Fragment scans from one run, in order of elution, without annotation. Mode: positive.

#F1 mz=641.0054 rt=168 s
m/z | Height
602.0168 | 100
641.0066 | 18
603.0232 | 16
540.0015 | 7
581.9779 | 7
604.0054 | 5
582.0139 | 5
518.0015 | 5

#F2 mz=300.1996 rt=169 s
m/z | Height
202.1080 | 100
216.1244 | 84
123.1191 | 31
245.1498 | 22
145.0508 | 20
159.0662 | 19
227.1368 | 19
162.0775 | 13
203.1129 | 12
143.0962 | 10

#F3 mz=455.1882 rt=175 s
m/z | Height
239.0890 | 100
240.0947 | 13
204.1020 | 13
163.0401 | 6
147.0428 | 5
220.0972 | 5
275.1721 | 4

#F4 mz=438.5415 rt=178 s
m/z | Height
292.2009 | 100
204.1025 | 73
147.0452 | 68
275.1777 | 34
221.1290 | 20
293.2018 | 10
205.1040 | 9
148.0466 | 8
203.1165 | 7
218.1172 | 7

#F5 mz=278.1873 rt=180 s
m/z | Height
202.1103 | 100
216.1258 | 56
258.1722 | 52
123.1183 | 37
145.0556 | 31
159.0660 | 20
177.0539 | 14
115.0374 | 14
99.0483 | 12
259.1793 | 11

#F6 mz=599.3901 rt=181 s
m/z | Height
216.1242 | 100
599.3906 | 65
102.0940 | 62
202.1083 | 36
275.1751 | 26
298.1945 | 24
567.3613 | 22
385.2771 | 22
184.1681 | 20
485.2913 | 20

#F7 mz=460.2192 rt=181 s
m/z | Height
460.2176 | 100
246.1309 | 31
260.1501 | 15
360.1718 | 15
216.1290 | 14
202.1130 | 13
314.1797 | 11
145.0473 | 10
169.0290 | 9
315.1807 | 9

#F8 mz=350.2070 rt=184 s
m/z | Height
202.1077 | 100
216.1227 | 77
145.0515 | 31
159.0643 | 30
123.1207 | 26
245.1469 | 23
143.0959 | 20
203.1122 | 16
99.0455 | 12
324.2236 | 10

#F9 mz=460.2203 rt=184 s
m/z | Height
460.2186 | 100
360.1653 | 29
159.0662 | 27
314.1850 | 22
361.1689 | 12
320.1330 | 12
246.1299 | 7
160.0718 | 5
145.0525 | 5
158.0882 | 4

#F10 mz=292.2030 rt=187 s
m/z | Height
147.0461 | 100
204.1049 | 77
202.1080 | 31
205.1059 | 19
123.1187 | 10
148.0518 | 10
203.1145 | 9
145.0528 | 9
275.1775 | 7
216.1222 | 6

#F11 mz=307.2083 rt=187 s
m/z | Height
202.1072 | 100
216.1241 | 62
116.1096 | 48
123.1189 | 45
145.0523 | 14
159.0675 | 13
217.1253 | 10
200.1438 | 9
115.0378 | 9
102.0949 | 7

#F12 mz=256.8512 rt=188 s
m/z | Height
202.1085 | 100
102.0944 | 68
123.1186 | 35
145.0503 | 29
203.1120 | 12
228.1301 | 9
181.0898 | 8
116.1070 | 8
195.0237 | 7
255.1221 | 7

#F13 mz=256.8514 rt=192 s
m/z | Height
202.1080 | 100
102.0925 | 48
123.1164 | 29
145.0519 | 27
203.1117 | 14
228.1243 | 14
162.0790 | 10
227.1378 | 9
128.1122 | 8
177.1583 | 7

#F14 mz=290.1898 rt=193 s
m/z | Height
202.1084 | 100
145.0533 | 31
228.1269 | 12
203.1106 | 11
123.1177 | 10
102.0930 | 10
204.1066 | 8
216.1249 | 7
128.1066 | 5
162.0785 | 5

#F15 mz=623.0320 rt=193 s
m/z | Height
623.0312 | 100
540.0054 | 94
477.9881 | 37
558.0157 | 35
475.9930 | 23
393.9673 | 22
455.9865 | 18
415.9717 | 13
413.9762 | 13
541.0050 | 12

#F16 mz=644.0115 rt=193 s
m/z | Height
602.0212 | 100
644.0126 | 70
603.0213 | 26
517.9979 | 16
455.9795 | 13
582.0096 | 13
540.0035 | 11
639.9563 | 10
477.9871 | 10
609.6660 | 7

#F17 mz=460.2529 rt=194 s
m/z | Height
102.0937 | 100
460.2588 | 32
123.1211 | 31
159.0651 | 26
96.0912 | 7
145.0531 | 6
303.1590 | 6
115.0344 | 6
258.8748 | 6
294.1875 | 6

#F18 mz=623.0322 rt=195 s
m/z | Height
540.0061 | 100
623.0325 | 96
477.9903 | 39
558.0169 | 36
475.9934 | 23
393.9704 | 23
455.9889 | 23
415.9722 | 14
413.9763 | 14
331.9532 | 14

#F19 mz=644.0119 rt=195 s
m/z | Height
602.0208 | 100
644.0142 | 67
603.0240 | 34
518.0112 | 16
582.0160 | 15
455.9859 | 11
191.1187 | 11
538.0285 | 11
637.9805 | 11
617.9615 | 10

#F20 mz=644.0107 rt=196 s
m/z | Height
602.0170 | 100
644.0121 | 54
603.0237 | 28
540.0110 | 15
582.0222 | 14
520.0020 | 11
562.0105 | 10
477.9958 | 9
640.9501 | 9
637.9688 | 9

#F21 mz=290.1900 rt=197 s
m/z | Height
202.1085 | 100
145.0517 | 24
123.1191 | 16
102.0913 | 14
228.1264 | 9
284.1848 | 8
245.1473 | 7
227.1409 | 7
124.1204 | 5
203.1099 | 5

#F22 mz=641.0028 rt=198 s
m/z | Height
602.0226 | 100
641.0103 | 16
603.0257 | 15
518.0032 | 7
540.0038 | 7
455.9825 | 6
637.9571 | 5
604.0084 | 5
582.0083 | 5
562.0131 | 4

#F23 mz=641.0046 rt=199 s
m/z | Height
602.0193 | 100
641.0104 | 16
603.0302 | 14
582.0135 | 10
539.9971 | 9
455.9868 | 7
562.0112 | 7
517.9987 | 5
622.0120 | 5
538.0022 | 4

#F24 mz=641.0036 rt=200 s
m/z | Height
602.0248 | 100
640.9999 | 14
603.0273 | 12
540.0015 | 11
518.0029 | 7
582.0291 | 6
637.9858 | 5
622.0325 | 4
491.0031 | 4
601.9211 | 4

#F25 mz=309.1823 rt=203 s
m/z | Height
202.1096 | 100
216.1214 | 81
120.0584 | 35
123.1164 | 30
122.0558 | 25
145.0515 | 13
217.1287 | 13
203.1110 | 9
116.1039 | 8
159.0672 | 7

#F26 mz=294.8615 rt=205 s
m/z | Height
202.1065 | 100
293.1242 | 41
216.1254 | 29
123.1177 | 24
236.0585 | 23
145.0600 | 20
227.1415 | 18
149.0589 | 15
205.0170 | 12
143.0913 | 12

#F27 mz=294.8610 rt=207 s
m/z | Height
202.1069 | 100
216.1223 | 54
123.1184 | 48
145.0499 | 45
245.1519 | 27
159.0628 | 22
162.0764 | 15
102.0943 | 15
126.0547 | 14
203.1174 | 12

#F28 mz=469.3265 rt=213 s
m/z | Height
469.3281 | 100
102.0941 | 37
123.1191 | 21
247.0819 | 13
184.1681 | 12
202.1039 | 11
286.1620 | 11
103.0972 | 10
280.1281 | 9
168.1424 | 8

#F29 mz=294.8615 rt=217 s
m/z | Height
202.1074 | 100
216.1239 | 75
102.0935 | 45
123.1193 | 43
145.0515 | 36
245.1532 | 16
228.1256 | 15
159.0682 | 13
203.1121 | 12
284.1857 | 10

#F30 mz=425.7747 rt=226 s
m/z | Height
202.1088 | 100
123.1184 | 38
245.1530 | 19
203.1136 | 18
285.1769 | 17
143.0949 | 16
145.0523 | 15
166.1660 | 13
367.2581 | 13
162.0744 | 11

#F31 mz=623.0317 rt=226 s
m/z | Height
540.0074 | 100
623.0342 | 92
477.9901 | 38
558.0175 | 34
393.9709 | 23
475.9948 | 22
455.9875 | 19
413.9771 | 14
415.9729 | 14
541.0111 | 13

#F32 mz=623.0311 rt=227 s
m/z | Height
540.0061 | 100
623.0333 | 88
477.9895 | 40
558.0172 | 35
475.9932 | 25
455.9862 | 22
393.9697 | 21
413.9759 | 14
415.9731 | 14
331.9533 | 13

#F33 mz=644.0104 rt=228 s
m/z | Height
602.0199 | 100
644.0126 | 37
640.9949 | 19
146.0621 | 13
603.0328 | 12
582.0285 | 9
190.0502 | 9
541.0150 | 8
518.0095 | 7
325.2038 | 7

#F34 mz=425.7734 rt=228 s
m/z | Height
202.1086 | 100
123.1184 | 46
384.7369 | 23
203.1115 | 20
284.6865 | 17
145.0477 | 13
245.1469 | 12
228.1331 | 10
331.2148 | 10
237.0375 | 9

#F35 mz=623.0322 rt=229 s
m/z | Height
540.0054 | 100
623.0316 | 97
477.9889 | 37
558.0164 | 35
393.9704 | 25
475.9937 | 24
455.9870 | 20
413.9761 | 15
415.9733 | 14
541.0074 | 12

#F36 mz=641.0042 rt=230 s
m/z | Height
602.0192 | 100
603.0270 | 26
582.0237 | 12
641.0025 | 11
518.0041 | 9
540.0032 | 8
208.0619 | 7
604.0209 | 6
162.0557 | 5
455.9742 | 5

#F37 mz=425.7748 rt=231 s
m/z | Height
202.1074 | 100
123.1177 | 28
228.1235 | 28
285.1770 | 15
184.1343 | 14
324.2168 | 12
384.7312 | 12
203.1120 | 12
367.2626 | 11
425.7699 | 11

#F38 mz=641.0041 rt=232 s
m/z | Height
602.0252 | 100
603.0283 | 29
582.0082 | 7
637.9574 | 7
517.9932 | 6
457.9722 | 5
292.9484 | 4
268.9865 | 4
299.2045 | 4
542.0208 | 4

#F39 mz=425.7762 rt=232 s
m/z | Height
202.1065 | 100
123.1168 | 21
285.1779 | 18
184.1293 | 15
203.1103 | 14
143.0963 | 13
145.0526 | 13
228.1227 | 12
331.2182 | 11
425.7746 | 10

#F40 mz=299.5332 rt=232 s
m/z | Height
202.1089 | 100
116.1071 | 47
216.1239 | 43
203.1086 | 26
145.0465 | 24
159.0668 | 21
123.1196 | 21
245.1489 | 17
229.0851 | 13
257.2492 | 13

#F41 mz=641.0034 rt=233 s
m/z | Height
602.0177 | 100
641.0103 | 32
603.0225 | 19
582.0176 | 13
207.0768 | 6
539.9961 | 6
175.0674 | 6
336.0744 | 6
97.0302 | 5
497.9976 | 4

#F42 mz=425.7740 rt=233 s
m/z | Height
202.1066 | 100
285.1836 | 24
123.1212 | 16
284.1888 | 14
324.2127 | 14
184.1306 | 12
327.2290 | 12
367.2591 | 11
228.1270 | 10
227.1420 | 10

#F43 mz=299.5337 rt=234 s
m/z | Height
202.1081 | 100
116.1096 | 39
145.0511 | 32
216.1223 | 28
123.1196 | 21
228.1219 | 18
124.1178 | 16
203.1128 | 16
245.1492 | 11
143.0969 | 10

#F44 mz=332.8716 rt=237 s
m/z | Height
202.1088 | 100
216.1219 | 47
145.0518 | 19
245.1533 | 18
99.0435 | 15
143.1009 | 15
95.0896 | 12
217.1328 | 11
242.1375 | 9
155.0155 | 8

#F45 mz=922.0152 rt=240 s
m/z | Height
922.0120 | 100
162.0574 | 10
298.2033 | 6
184.0286 | 5
207.0750 | 5
695.9534 | 4
188.0351 | 4
299.1623 | 4
334.0679 | 4
300.0818 | 4

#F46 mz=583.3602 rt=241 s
m/z | Height
216.1241 | 100
369.2379 | 45
583.3609 | 26
123.1193 | 19
370.2421 | 14
159.0658 | 11
202.1075 | 9
242.1379 | 8
217.1307 | 7
438.2345 | 7

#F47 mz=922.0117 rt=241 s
m/z | Height
922.0099 | 100
208.0586 | 12
174.0547 | 12
190.0523 | 11
162.0537 | 9
622.0472 | 8
301.1430 | 5
677.9912 | 5
207.0647 | 5
715.1390 | 4

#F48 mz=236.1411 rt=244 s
m/z | Height
142.1230 | 100
136.0546 | 43
138.0511 | 15
143.1270 | 10
123.1186 | 6
124.1119 | 6
137.0492 | 4
166.0439 | 4
96.0216 | 4
126.1192 | 3

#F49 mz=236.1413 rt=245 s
m/z | Height
142.1248 | 100
136.0531 | 35
138.0494 | 13
143.1271 | 11
107.0898 | 5
96.0285 | 3
172.9822 | 3
110.0741 | 3

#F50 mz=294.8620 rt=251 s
m/z | Height
202.1082 | 100
216.1266 | 47
123.1177 | 36
102.0938 | 11
159.0663 | 10
145.0505 | 9
203.1105 | 8
245.1564 | 8
284.1844 | 7
228.9638 | 7

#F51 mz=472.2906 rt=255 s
m/z | Height
216.1224 | 100
258.1702 | 71
159.0665 | 27
123.1176 | 18
202.1084 | 15
201.1115 | 13
371.2166 | 11
472.2948 | 10
217.1292 | 9
101.0251 | 8

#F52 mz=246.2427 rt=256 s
m/z | Height
246.2414 | 100
106.0893 | 21
228.2327 | 21
202.2200 | 7
202.9263 | 5
223.0505 | 4
163.1463 | 4
219.8789 | 4
174.9499 | 4
205.1213 | 3

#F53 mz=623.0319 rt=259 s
m/z | Height
540.0072 | 100
623.0335 | 93
477.9905 | 40
558.0186 | 35
393.9717 | 24
475.9947 | 21
455.9878 | 18
413.9754 | 15
415.9733 | 14
541.0093 | 13

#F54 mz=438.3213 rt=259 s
m/z | Height
338.2299 | 100
298.1995 | 46
339.2416 | 39
438.3253 | 36
299.2091 | 21
195.1426 | 11
280.1914 | 9
340.2351 | 8
271.9518 | 7
173.1351 | 6

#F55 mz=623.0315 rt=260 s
m/z | Height
540.0065 | 100
623.0317 | 97
477.9895 | 39
558.0172 | 35
393.9701 | 23
475.9942 | 20
455.9872 | 19
413.9776 | 15
415.9735 | 13
331.9543 | 12

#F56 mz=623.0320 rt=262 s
m/z | Height
623.0311 | 100
540.0054 | 96
477.9898 | 37
558.0173 | 33
393.9714 | 20
475.9934 | 20
455.9875 | 18
415.9723 | 13
413.9771 | 13
541.0085 | 12

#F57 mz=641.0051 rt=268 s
m/z | Height
602.0191 | 100
603.0314 | 12
641.0063 | 11
540.0106 | 8
393.9737 | 8
637.9695 | 6
582.0109 | 6
601.9272 | 6
562.0058 | 5
509.0625 | 5

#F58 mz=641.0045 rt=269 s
m/z | Height
602.0233 | 100
603.0300 | 19
641.0005 | 13
310.9882 | 6
123.1049 | 5
257.1049 | 5
207.9858 | 5
467.1370 | 4
492.9911 | 4
518.0106 | 4

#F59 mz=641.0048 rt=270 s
m/z | Height
602.0249 | 100
603.0273 | 25
519.9976 | 14
641.0027 | 12
582.0165 | 11
638.9783 | 8
540.0010 | 8
487.1235 | 6
360.9615 | 6
637.9623 | 6

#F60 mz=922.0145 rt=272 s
m/z | Height
922.0085 | 100
644.0091 | 12
811.9441 | 6
170.0519 | 6
136.0478 | 5
190.0504 | 5
584.9131 | 5
787.1555 | 5
243.1337 | 5
163.0356 | 5

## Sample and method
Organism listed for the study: Trachymyrmex septentrionalis
Mass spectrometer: maXis
Extract: dichloromethane:methanol 2:1
Method: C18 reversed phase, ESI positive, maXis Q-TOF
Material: corn flour
Dataset: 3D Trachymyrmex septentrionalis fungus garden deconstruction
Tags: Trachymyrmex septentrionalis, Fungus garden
